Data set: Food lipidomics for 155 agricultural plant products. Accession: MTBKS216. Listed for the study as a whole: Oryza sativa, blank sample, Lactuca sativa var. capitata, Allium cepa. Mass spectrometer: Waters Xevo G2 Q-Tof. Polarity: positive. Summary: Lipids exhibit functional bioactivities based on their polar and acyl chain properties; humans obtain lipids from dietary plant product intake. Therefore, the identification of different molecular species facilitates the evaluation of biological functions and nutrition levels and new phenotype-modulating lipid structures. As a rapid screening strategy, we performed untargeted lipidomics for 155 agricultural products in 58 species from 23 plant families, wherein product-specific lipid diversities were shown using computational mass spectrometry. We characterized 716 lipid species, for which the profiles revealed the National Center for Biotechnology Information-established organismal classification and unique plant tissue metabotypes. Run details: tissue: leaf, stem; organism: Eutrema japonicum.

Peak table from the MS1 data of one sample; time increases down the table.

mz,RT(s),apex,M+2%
151.126,540,3.7e2,-
1007.874,540,3.3e2,-
749.653,540,3.1e2,-
993.869,541,5.6e2,-
545.512,541,5.6e2,-
681.641,541,3.6e2,-
690.509,541,3.6e2,-
188.959,543,7.0e2,-
546.508,543,5.4e2,-
864.793,543,4.2e2,-
671.467,543,4.0e2,-
391.282,544,1.3e3,-
689.489,544,6.8e2,-
707.660,544,5.0e2,-
199.167,544,4.1e2,-
930.831,544,3.5e2,-
1389.295,544,3.4e2,-
207.159,544,3.1e2,-
149.930,545,9.4e2,-
865.807,545,4.1e2,-
279.159,545,3.6e2,-
427.381,546,5.0e2,-
743.705,546,3.5e2,-
831.757,546,3.6e2,-
740.697,546,3.3e2,-
717.688,547,5.7e2,-
643.637,547,3.8e2,-
744.711,547,3.8e2,-
844.776,547,3.4e2,-
876.812,547,2.8e2,-
734.688,548,5.9e2,-
785.713,548,4.4e2,-
125.110,548,3.4e2,-
695.443,548,3.3e2,-
778.528,548,2.9e2,-
170.127,548,8.2e2,-
969.853,548,6.1e2,-
167.038,548,4.9e2,-
904.825,548,4.2e2,-
170.130,548,9.2e2,-
